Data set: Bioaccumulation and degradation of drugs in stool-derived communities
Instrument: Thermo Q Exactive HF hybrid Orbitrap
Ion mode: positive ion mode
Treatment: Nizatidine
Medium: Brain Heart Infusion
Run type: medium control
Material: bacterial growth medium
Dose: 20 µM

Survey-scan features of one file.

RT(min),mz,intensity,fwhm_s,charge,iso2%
1.89,354.1662,4.6e5,5,-,-
1.89,413.2397,4.5e5,7,-,-
1.89,328.1870,4.5e5,4,-,-
1.89,146.9804,4.5e5,12,-,-
1.89,100.1124,4.5e5,9,-,-
1.89,624.2467,4.3e5,6,-,-
1.89,244.2023,3.7e5,2,-,-
1.89,90.0554,4.5e6,11,1,-
1.89,269.1862,3.6e6,6,-,-
1.89,176.0919,1.2e6,5,-,-
1.89,264.1135,1.2e6,2,-,-
1.89,378.2394,1.1e6,5,1,-
1.89,231.1340,1.0e6,8,-,-
1.89,489.3079,9.1e5,4,1,-
1.89,293.1133,8.6e5,2,-,-
1.89,457.3391,8.1e5,3,-,-
1.89,310.2128,8.0e5,3,-,-
1.89,219.1129,5.9e5,6,-,-
1.89,651.3721,5.3e5,2,-,-
1.89,200.1032,4.7e5,2,-,-
1.89,331.1978,4.6e5,4,-,-
1.89,225.1235,4.5e5,4,-,-
1.89,521.2245,4.0e5,2,-,-
1.89,193.1086,3.7e5,5,-,-
1.90,74.0969,3.7e6,11,1,-
1.90,505.2298,2.4e6,3,1,-
1.90,271.1441,1.1e6,3,-,-
1.90,542.2829,1.0e6,3,1,-
1.90,388.1474,9.3e5,4,-,-
1.90,568.2983,8.0e5,4,-,-
1.90,416.3234,8.0e5,4,1,-
1.90,305.1497,7.9e5,4,-,-
1.90,399.2242,7.7e5,7,-,-
1.90,127.0868,6.3e5,3,-,-
1.90,104.0709,6.2e5,21,-,-
1.90,126.0551,5.8e5,17,-,-
1.90,304.1740,5.8e5,5,-,-
1.90,224.1283,5.7e5,5,-,-
1.90,590.2839,5.5e5,4,1,-
1.90,116.1072,5.4e5,8,-,-
